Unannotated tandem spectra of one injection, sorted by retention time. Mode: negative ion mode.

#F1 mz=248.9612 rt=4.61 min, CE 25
112.985/1.00|136.909/0.02|136.932/0.01|180.912/0.12|180.923/0.08|180.973/0.03|198.922/0.01|216.052/0.01|220.912/0.01

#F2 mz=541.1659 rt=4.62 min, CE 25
174.956/1.00|193.990/0.09|208.172/0.10|213.935/0.28|248.820/0.10|272.050/0.11|278.915/0.11|363.355/0.11|378.886/0.12|411.210/0.64|469.843/0.12|473.270/0.19|541.168/0.48

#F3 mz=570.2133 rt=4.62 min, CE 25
103.939/0.20|174.956/0.61|190.965/0.50|213.931/0.23|217.973/0.24|304.915/1.00|385.206/0.29|434.873/0.39|502.228/0.27|537.279/0.20

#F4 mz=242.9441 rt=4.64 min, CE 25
146.961/0.28|174.956/1.00

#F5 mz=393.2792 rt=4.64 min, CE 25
145.177/0.46|174.956/0.46|189.008/1.00|349.325/0.73|383.980/0.55

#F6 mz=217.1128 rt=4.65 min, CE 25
87.008/0.13|96.959/0.18|115.920/0.11|127.870/0.20|133.018/0.14|135.008/0.06|146.961/0.42|148.948/0.16|148.958/0.21|154.898/0.07|159.860/0.22|169.188/0.09|170.104/0.08|175.065/1.00|214.103/0.22|217.112/0.15

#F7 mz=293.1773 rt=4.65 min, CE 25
89.024/0.90|157.011/0.86|174.957/0.30|178.948/0.36|221.155/0.75|236.106/1.00|250.921/0.30|293.181/0.70

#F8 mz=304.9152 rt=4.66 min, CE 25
146.961/0.17|158.978/0.01|174.956/1.00|276.921/0.01|304.914/0.03

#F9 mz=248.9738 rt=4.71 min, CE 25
112.985/1.00|136.909/0.02|180.912/0.14|180.923/0.09|180.973/0.03|198.922/0.02|214.185/0.02|214.209/0.01|248.974/0.91

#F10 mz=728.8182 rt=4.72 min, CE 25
112.985/0.51|171.058/0.35|174.955/0.81|181.973/0.37|195.052/0.35|242.944/0.39|304.916/1.00|388.894/0.39

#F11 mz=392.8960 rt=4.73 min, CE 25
180.888/0.55|189.008/0.91|262.938/1.00|349.324/0.83

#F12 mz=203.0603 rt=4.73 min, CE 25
114.938/0.07|115.921/0.01|118.966/0.08|146.961/0.02|156.955/0.02|156.999/0.05|157.840/0.01|158.998/0.05|161.013/1.00|175.065/0.02|184.877/0.03|184.949/0.02|203.060/0.24

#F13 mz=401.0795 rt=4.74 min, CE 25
112.985/1.00|129.947/0.19|216.264/0.28|248.904/0.26|264.940/0.25|313.099/0.45|331.109/0.82|333.006/0.26|357.089/0.49

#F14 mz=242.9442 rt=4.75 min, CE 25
146.961/0.28|148.956/0.02|174.956/1.00

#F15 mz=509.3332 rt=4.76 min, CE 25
79.956/0.10|94.082/0.11|145.188/0.09|174.956/0.69|213.809/0.32|301.950/0.20|304.915/1.00|305.921/0.10|509.332/0.74

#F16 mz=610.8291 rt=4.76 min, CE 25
170.085/0.55|297.252/0.60|300.216/0.58|338.879/1.00|406.862/0.85|517.104/0.62|554.150/0.64

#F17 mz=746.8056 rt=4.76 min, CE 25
112.985/1.00|146.179/0.52|162.198/0.55|249.835/0.52|333.334/0.64|589.450/0.67

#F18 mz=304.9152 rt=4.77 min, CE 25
146.961/0.18|174.956/1.00|276.920/0.01|304.915/0.04

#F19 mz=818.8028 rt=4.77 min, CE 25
83.107/0.49|112.985/0.58|178.041/0.57|215.115/1.00|284.986/0.49|591.220/0.52|599.551/0.52

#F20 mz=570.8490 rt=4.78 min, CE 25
174.956/0.40|231.758/0.09|304.915/1.00|434.874/0.46

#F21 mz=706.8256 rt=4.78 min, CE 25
112.985/0.35|217.976/0.26|269.289/0.25|304.915/1.00|336.411/0.26|352.812/0.24|434.874/0.99|472.779/0.24|487.697/0.25|587.068/0.26|637.781/0.26

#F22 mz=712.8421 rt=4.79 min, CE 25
112.985/0.17|127.887/0.09|142.124/0.09|174.956/0.19|215.821/0.12|215.840/0.14|258.186/0.09|304.915/1.00|392.193/0.09

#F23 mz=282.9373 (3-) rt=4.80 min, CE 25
136.140/0.12|146.960/1.00|150.703/0.14|152.978/0.25|178.810/0.14|214.950/0.15|216.171/0.25|284.982/0.15|312.861/0.13|377.605/0.13|719.659/0.18|743.218/0.16

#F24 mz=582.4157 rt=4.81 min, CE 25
81.059/0.11|82.870/0.12|115.950/0.12|169.009/0.13|174.956/0.90|242.944/1.00|310.866/0.14|310.933/0.24|378.863/0.15|402.454/0.14|417.442/0.12|452.127/0.14|505.740/0.15|522.397/0.69

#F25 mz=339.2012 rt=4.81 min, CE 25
89.084/0.06|134.977/0.09|158.927/0.09|202.964/0.07|301.904/0.09|339.201/1.00

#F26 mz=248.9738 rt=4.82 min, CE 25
112.985/1.00|136.909/0.02|136.932/0.01|180.912/0.13|180.923/0.07|180.973/0.03|198.924/0.01|214.199/0.02|248.974/0.97

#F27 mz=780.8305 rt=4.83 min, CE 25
92.969/0.26|93.011/0.27|102.096/0.28|112.985/0.41|268.231/0.35|274.936/0.30|304.915/1.00|372.904/0.53

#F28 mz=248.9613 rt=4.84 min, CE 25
112.985/1.00|136.910/0.02|180.912/0.12|180.923/0.08|180.973/0.03|216.060/0.01

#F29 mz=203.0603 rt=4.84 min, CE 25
114.938/0.08|115.920/0.02|118.966/0.12|144.924/0.01|146.961/0.02|157.000/0.04|158.998/0.05|161.013/1.00|161.085/0.01|175.066/0.03|184.876/0.02|184.950/0.02|201.046/0.04|203.061/0.22

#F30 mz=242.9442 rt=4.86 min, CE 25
146.961/0.25|148.956/0.02|174.956/1.00

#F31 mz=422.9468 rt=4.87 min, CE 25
80.551/0.21|99.443/0.20|127.209/0.25|143.611/0.21|218.983/1.00|234.490/0.21|291.444/0.22|356.206/0.22

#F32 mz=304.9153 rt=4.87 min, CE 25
146.961/0.16|158.978/0.01|174.956/1.00|276.920/0.01|304.915/0.03

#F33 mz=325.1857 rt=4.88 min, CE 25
85.079/0.05|96.097/0.05|108.009/0.05|108.923/0.06|126.905/0.07|144.904/0.05|144.944/0.07|174.956/0.14|178.950/0.07|188.950/0.12|189.008/0.26|205.057/0.05|213.814/0.18|325.185/1.00

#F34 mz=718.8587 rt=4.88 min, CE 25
90.998/0.23|112.985/0.37|174.956/0.53|226.278/0.26|242.944/1.00|294.885/0.30|301.905/0.33|305.705/0.28|310.932/0.31|446.848/0.37

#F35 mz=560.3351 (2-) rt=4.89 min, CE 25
78.858/0.04|87.012/0.04|106.444/0.05|121.229/0.05|174.955/0.05|211.935/0.05|278.916/0.08|288.938/0.16|294.885/0.07|492.348/1.00|560.333/0.05|860.486/0.05|996.668/0.07

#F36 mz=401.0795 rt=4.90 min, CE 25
112.985/1.00|160.873/0.20|180.972/0.20|228.036/0.18|264.875/0.23|264.938/0.23|265.149/0.20|313.099/0.27|331.112/0.62|357.089/0.43|360.731/0.19

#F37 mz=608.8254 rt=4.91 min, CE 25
75.135/0.52|78.202/0.50|97.755/0.44|98.825/0.51|106.226/0.62|112.448/0.52|129.269/0.46|137.288/0.58|144.656/0.50|151.545/0.53|215.280/1.00|404.865/0.62

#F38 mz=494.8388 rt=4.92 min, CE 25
115.868/0.50|123.139/0.47|154.899/0.51|216.222/1.00

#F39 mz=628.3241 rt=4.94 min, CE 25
112.986/0.09|278.915/0.10|288.936/0.09|299.843/0.09|301.895/0.11|492.348/1.00|551.606/0.09|560.333/0.25

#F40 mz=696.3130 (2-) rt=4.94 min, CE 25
112.418/0.11|112.985/0.40|136.258/0.14|213.751/0.39|268.624/0.12|278.918/0.14|288.937/0.13|298.842/0.13|359.183/0.12|452.461/0.12|492.349/1.00|560.335/0.33|783.815/0.11|1124.921/0.13

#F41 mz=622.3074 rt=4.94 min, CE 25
112.984/0.06|304.914/0.08|323.311/0.06|492.350/0.27|574.387/0.06|622.306/1.00

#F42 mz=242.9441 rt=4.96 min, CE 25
146.961/0.28|148.956/0.01|174.956/1.00

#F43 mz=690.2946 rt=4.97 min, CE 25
112.985/0.11|146.950/0.07|174.957/0.25|218.041/0.10|281.310/0.09|492.350/0.14|578.142/0.08|622.307/1.00

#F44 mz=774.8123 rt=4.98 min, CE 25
103.940/0.44|117.055/0.54|304.914/1.00|415.738/0.49|434.873/0.72|518.042/0.52

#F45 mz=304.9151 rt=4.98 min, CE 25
146.961/0.17|174.956/1.00|248.924/0.01|276.921/0.01|304.915/0.03

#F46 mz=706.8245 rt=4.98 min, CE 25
88.982/0.26|138.944/0.24|215.093/0.27|215.113/0.41|304.914/0.73|434.876/1.00

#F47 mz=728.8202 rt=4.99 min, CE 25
84.991/0.33|104.924/0.42|111.033/0.31|112.985/0.44|167.112/0.38|170.098/0.35|174.956/0.71|189.905/0.36|214.887/0.88|223.089/0.34|304.915/1.00|320.894/0.37|388.889/0.48|425.499/0.45

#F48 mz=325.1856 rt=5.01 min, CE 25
84.927/0.05|126.905/0.11|144.943/0.06|146.962/0.12|174.956/0.15|178.948/0.06|188.950/0.09|189.008/0.31|208.138/0.06|325.184/1.00

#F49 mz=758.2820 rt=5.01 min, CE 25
112.985/0.37|149.107/0.17|174.956/0.36|236.032/0.18|455.014/0.16|622.310/1.00

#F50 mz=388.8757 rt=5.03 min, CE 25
119.125/0.07|146.961/0.09|174.956/1.00|184.951/0.08|214.765/0.14|252.909/0.08|276.897/0.14|346.696/0.07

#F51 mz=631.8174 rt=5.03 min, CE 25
82.106/0.97|83.527/0.93|174.957/1.00|210.021/0.85

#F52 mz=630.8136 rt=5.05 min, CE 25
84.916/0.91|148.959/0.94|217.990/1.00

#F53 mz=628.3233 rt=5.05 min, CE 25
110.007/0.07|157.882/0.08|179.156/0.07|278.913/0.08|288.937/0.18|339.825/0.08|492.348/1.00|560.333/0.18

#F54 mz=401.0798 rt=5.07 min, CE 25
112.985/1.00|214.185/0.67|264.874/0.45|264.940/0.22|313.102/0.40|325.819/0.22|331.110/0.78|357.089/0.37

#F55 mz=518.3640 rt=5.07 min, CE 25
78.959/0.09|88.028/0.09|174.956/0.16|196.039/0.20|200.171/0.09|217.983/0.08|304.916/0.12|468.377/0.09|518.363/1.00

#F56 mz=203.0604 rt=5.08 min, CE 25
99.925/0.02|114.938/0.07|115.920/0.02|118.966/0.11|143.865/0.02|146.961/0.02|156.955/0.02|156.999/0.06|158.928/0.02|158.997/0.04|161.013/1.00|174.949/0.01|175.066/0.03|201.045/0.02|203.061/0.23

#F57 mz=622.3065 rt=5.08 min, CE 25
112.985/0.10|179.831/0.10|389.382/0.08|395.124/0.09|467.444/0.09|492.348/0.29|622.306/1.00

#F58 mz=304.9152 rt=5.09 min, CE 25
146.961/0.16|174.956/1.00|248.924/0.01|276.920/0.01|304.914/0.04

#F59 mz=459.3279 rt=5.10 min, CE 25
133.138/0.06|174.955/0.08|213.775/0.23|322.903/0.09|459.330/1.00

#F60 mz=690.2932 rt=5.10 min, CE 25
112.985/0.31|156.900/0.15|174.955/0.15|304.915/0.25|312.135/0.16|367.829/0.15|532.013/0.15|541.580/0.15|622.311/1.00

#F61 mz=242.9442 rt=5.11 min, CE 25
146.961/0.27|148.956/0.02|174.956/1.00

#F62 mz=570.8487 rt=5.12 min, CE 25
84.946/0.12|133.929/0.11|174.956/0.48|304.916/1.00|434.874/0.35

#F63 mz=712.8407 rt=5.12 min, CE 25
102.957/0.09|112.985/0.27|174.957/0.18|301.904/0.11|304.915/1.00|365.994/0.09|372.903/0.16

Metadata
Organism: Homo sapiens
MS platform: ABI Sciex 6600 TripleTOF
Genotype: wild type
Strain: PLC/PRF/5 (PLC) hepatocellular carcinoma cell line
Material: Cultured cells
Run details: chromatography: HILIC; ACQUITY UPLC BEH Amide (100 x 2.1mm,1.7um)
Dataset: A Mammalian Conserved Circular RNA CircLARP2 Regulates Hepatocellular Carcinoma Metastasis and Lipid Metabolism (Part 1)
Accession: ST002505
